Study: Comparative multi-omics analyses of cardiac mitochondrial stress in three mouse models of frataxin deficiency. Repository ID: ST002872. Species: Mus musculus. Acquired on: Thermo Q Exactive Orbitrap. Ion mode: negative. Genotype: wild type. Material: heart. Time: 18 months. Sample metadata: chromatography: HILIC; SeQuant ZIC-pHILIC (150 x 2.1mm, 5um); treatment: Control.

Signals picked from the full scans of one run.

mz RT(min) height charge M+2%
216.928 13.14 4.3e5 - -
88.004 13.16 8.5e5 - -
116.035 13.18 3.5e5 - -
133.008 13.20 3.4e5 - -
115.004 13.22 6.4e6 - -
71.014 13.22 3.3e5 - -
133.009 13.24 9.6e5 - -
177.040 13.26 4.1e6 - -
149.994 13.26 3.5e6 - -
155.002 13.26 8.7e5 - -
230.991 13.26 7.4e5 1 -
75.009 13.26 6.8e5 - -
112.052 13.26 6.0e5 - -
133.014 13.29 1.4e8 1 1
275.022 13.29 3.5e6 1 2
308.992 13.29 1.3e6 1 4
274.025 13.29 8.8e5 - -
386.969 13.29 4.9e5 1 -
71.014 13.29 4.4e5 - -
116.072 13.29 3.6e5 - -
168.991 13.31 7.6e5 1 -
132.974 13.35 4.0e5 - -
109.004 13.37 2.2e6 - -
151.015 13.37 1.3e6 - -
128.035 13.37 1.1e6 - -
362.051 13.37 9.8e5 1 1
75.009 13.37 7.0e5 - -
112.052 13.37 6.3e5 - -
78.959 13.39 6.9e5 - -
115.004 13.43 8.9e6 1 1
259.022 13.43 8.5e6 1 2
356.999 13.43 8.5e5 1 3
201.025 13.43 8.0e5 - -
519.052 13.43 5.2e5 1 -
766.018 13.43 3.1e5 1 -
505.988 13.45 2.4e7 1 3
565.047 13.45 4.5e6 1 5
426.022 13.45 2.9e6 1 3
263.475 13.45 2.9e6 2 -
293.486 13.45 1.7e6 2 -
587.979 13.45 1.2e6 1 17
88.004 13.45 8.8e5 1 -
78.959 13.45 8.1e5 - -
252.491 13.45 6.3e5 - -
516.973 13.45 5.3e5 2 -
264.474 13.45 3.9e5 - -
603.966 13.45 3.3e5 1 -
75.009 13.47 7.3e5 - -
105.019 13.47 4.0e5 - -
89.024 13.51 3.3e6 - -
527.971 13.55 3.8e5 - -
402.995 13.62 2.9e6 1 3
742.068 13.62 4.2e5 1 7
89.024 13.66 2.9e6 - -
135.030 13.75 1.3e7 1 1
207.015 13.75 6.5e6 1 2
155.002 13.75 8.4e5 - -
152.986 13.81 5.0e5 - -
134.047 13.87 6.0e5 - -
89.024 13.90 3.1e6 - -
611.144 13.92 3.3e6 1 9
305.069 13.92 2.6e6 2 -
633.127 13.92 3.1e5 1 9
195.992 13.98 7.6e5 1 5
124.007 13.98 4.0e5 - -
89.024 14.00 2.8e6 - -
89.024 14.05 3.0e6 - -
155.002 14.05 7.8e5 - -
154.975 14.05 3.8e5 - -
184.986 14.07 2.4e6 1 2
209.030 14.18 5.9e5 - -
178.973 14.18 3.6e5 - -
165.040 14.18 3.0e5 - -
174.947 14.20 4.4e5 - -
155.002 14.27 8.1e5 - -
194.906 14.33 7.2e5 - -
141.017 14.40 2.2e6 - -
128.035 14.40 9.7e5 - -
271.057 14.40 6.0e5 1 -
289.068 14.42 2.7e6 1 2
155.002 14.42 8.3e5 - -
205.035 14.42 4.2e5 1 -
88.988 14.49 1.2e6 1 -
155.002 14.49 7.7e5 - -
247.057 14.49 3.4e5 1 5
89.024 14.51 2.8e6 - -
96.960 14.51 1.9e6 - -
387.035 14.51 5.3e5 1 4
166.975 14.56 6.1e5 1 -
535.084 14.56 4.8e5 2 -
89.024 14.58 2.6e6 - -
96.960 14.60 4.2e6 - -
366.026 14.60 1.8e6 1 4
155.002 14.60 7.9e5 - -
264.942 14.60 7.1e5 - -
182.509 14.60 5.7e5 2 -
194.937 14.60 4.6e5 - -
89.024 14.62 2.7e6 - -
98.956 14.62 3.1e5 - -
194.927 14.64 6.8e6 - -
174.937 14.64 1.3e6 - -
196.923 14.64 6.2e5 - -
252.915 14.64 3.9e5 - -
204.999 14.67 5.3e5 1 -
442.017 14.67 3.8e5 1 -
270.925 14.69 6.2e5 - -
336.016 14.73 3.6e5 1 4
174.947 14.80 3.4e5 - -
138.971 14.80 3.4e5 - -
372.971 15.00 3.4e5 1 6
191.020 15.02 4.4e7 1 1
111.009 15.04 1.4e6 1 -
294.993 15.04 6.5e5 - -
89.024 15.09 2.7e6 - -
88.004 15.09 8.3e5 - -
173.009 15.11 4.5e6 1 1
129.019 15.11 2.0e6 1 1
338.989 15.11 6.6e5 1 4
141.017 15.26 2.4e6 - -
155.002 15.26 8.7e5 - -
101.024 15.26 5.7e5 - -
145.098 15.37 5.1e6 1 -
89.024 15.39 2.5e6 - -
88.004 15.39 7.8e5 - -
422.088 15.41 5.6e5 1 4
89.024 15.57 2.5e6 - -
124.007 15.59 5.5e5 - -
177.040 15.61 4.5e6 - -
149.994 15.61 2.6e6 - -
141.017 15.61 2.4e6 - -
128.035 15.61 9.5e5 - -
88.004 15.61 8.6e5 - -
89.024 15.63 2.6e6 - -
116.983 15.63 3.8e5 - -
88.004 15.68 8.1e5 - -
173.104 15.83 3.6e6 1 -
255.108 15.85 4.1e5 1 -
88.004 15.94 8.0e5 - -
88.004 16.12 7.4e5 - -
109.004 16.44 1.2e6 - -
155.002 16.44 8.3e5 - -
272.883 16.50 7.8e5 - -
195.906 16.53 7.2e5 - -
89.024 16.55 2.4e6 - -
194.906 16.57 4.4e6 - -
88.004 16.57 8.3e5 - -
134.895 16.57 3.3e5 - -
155.002 16.70 7.8e5 - -
89.024 16.84 2.3e6 - -
155.002 16.93 8.0e5 - -
109.004 16.95 1.1e6 - -
88.004 16.95 8.2e5 - -
155.002 17.04 8.2e5 - -
116.929 17.22 2.1e6 - -
89.024 17.42 2.2e6 - -
155.002 17.44 7.7e5 - -
75.009 17.53 7.1e5 - -
109.004 17.56 1.1e6 - -
124.040 17.56 3.2e5 - -
155.002 17.65 7.8e5 - -
141.017 17.71 5.8e6 - -
177.040 17.71 4.7e6 - -
89.024 17.71 2.2e6 - -
155.002 17.87 7.6e5 - -
221.025 17.92 1.5e6 - -
179.014 17.94 1.3e6 1 -
89.024 17.99 2.2e6 - -
155.002 17.99 7.5e5 - -
99.006 17.99 3.5e5 - -
98.025 18.15 1.2e6 - -
83.025 18.15 8.4e5 - -
83.025 18.42 1.4e6 - -
155.002 18.42 4.4e5 - -
98.025 18.47 1.4e6 - -
83.025 18.53 1.4e6 - -
146.966 18.58 1.7e6 - -
221.025 18.58 1.1e6 1 -
155.002 18.58 5.4e5 - -
179.014 18.58 5.4e5 1 -
96.970 18.58 5.1e5 - -
75.009 18.63 2.1e6 - -
84.009 18.65 1.4e6 - -
92.011 18.67 8.2e5 - -
83.025 18.69 7.1e6 - -
106.041 18.69 4.8e6 - -
107.025 18.69 2.8e6 - -
97.041 18.69 2.1e6 - -
111.020 18.69 2.0e6 - -
121.041 18.69 1.1e6 - -
102.020 18.69 1.0e6 - -
119.025 18.69 6.6e5 - -
131.036 18.69 3.3e5 - -
100.004 18.74 1.2e6 - -
115.004 18.74 3.3e5 - -
103.999 18.74 3.0e5 - -
75.009 18.76 3.9e6 - -
133.014 18.78 2.3e6 1 -
149.009 18.78 3.6e5 - -
97.041 18.80 1.6e6 - -
115.004 18.86 3.7e5 - -
115.004 18.95 3.5e5 - -
98.025 18.97 7.8e6 - -
117.019 18.97 3.2e6 1 -
114.020 18.97 2.7e6 - -
103.004 18.97 1.6e6 - -
96.009 18.97 1.5e6 - -
103.999 18.97 3.8e5 - -
88.988 18.99 5.2e5 - -
98.025 19.01 6.8e6 - -
75.009 19.07 4.3e6 1 3
114.020 19.07 2.9e6 1 -
102.020 19.07 1.5e6 - -
112.004 19.07 1.4e6 - -
88.004 19.07 9.2e5 - -
87.009 19.07 7.6e5 - -
130.015 19.07 6.8e5 - -
144.030 19.07 5.6e5 - -
98.025 19.10 1.0e7 - -
84.009 19.10 2.3e6 - -
85.004 19.10 2.2e6 - -
96.009 19.10 2.0e6 1 -
100.004 19.10 1.7e6 - -
72.993 19.10 1.3e6 - -
76.988 19.10 1.1e6 - -
132.030 19.10 7.4e5 - -
91.004 19.10 7.4e5 - -
127.015 19.10 7.2e5 - -
90.020 19.10 5.8e5 - -
97.004 19.10 4.7e5 - -
118.015 19.10 4.4e5 - -
131.046 19.10 3.4e5 - -
142.026 19.14 4.4e5 - -
157.025 19.14 3.4e5 - -
142.014 19.14 3.1e5 - -
106.041 19.16 1.2e7 - -
125.036 19.16 4.2e6 1 2
113.036 19.16 3.6e6 1 -
111.020 19.16 3.2e6 1 -
137.036 19.16 2.8e6 1 4
108.020 19.16 2.8e6 1 28
95.025 19.16 2.3e6 - -
99.020 19.16 2.1e6 - -
86.025 19.16 2.1e6 - -
73.017 19.16 1.8e6 - -
123.020 19.16 1.7e6 1 6
138.031 19.16 1.7e6 1 21
128.035 19.16 1.5e6 1 -
116.035 19.16 1.5e6 - -
141.031 19.16 1.4e6 - -
169.062 19.16 1.4e6 1 -
155.046 19.16 1.4e6 1 -
93.009 19.16 1.3e6 - -
74.025 19.16 1.1e6 - -
120.020 19.16 1.1e6 - -
135.020 19.16 1.1e6 - -
129.031 19.16 9.9e5 - -
112.040 19.16 9.9e5 - -
126.020 19.16 9.4e5 - -
153.030 19.16 9.1e5 - -
109.004 19.16 8.8e5 - -
115.015 19.16 8.0e5 - -
167.046 19.16 7.1e5 - -
143.046 19.16 7.1e5 - -
139.015 19.16 6.9e5 - -
94.005 19.16 6.5e5 - -
98.036 19.16 6.4e5 - -
124.015 19.16 5.8e5 - -
170.057 19.16 5.8e5 - -
194.057 19.16 5.7e5 - -
180.041 19.16 5.5e5 - -
156.041 19.16 4.6e5 - -
136.015 19.16 4.4e5 - -
99.028 19.16 4.3e5 - -
171.041 19.16 4.0e5 - -
87.020 19.16 3.6e5 - -
154.026 19.16 3.6e5 - -
101.024 19.16 3.6e5 - -
166.026 19.16 3.4e5 - -
151.015 19.16 3.4e5 - -
207.052 19.16 3.1e5 - -
89.996 19.18 5.4e5 - -
99.009 19.18 5.4e5 - -
72.009 19.18 3.8e5 - -
117.031 19.18 3.6e5 - -
101.036 19.20 6.2e5 - -
84.028 19.20 4.2e5 - -
94.030 19.20 3.6e5 - -
196.073 19.20 3.2e5 - -
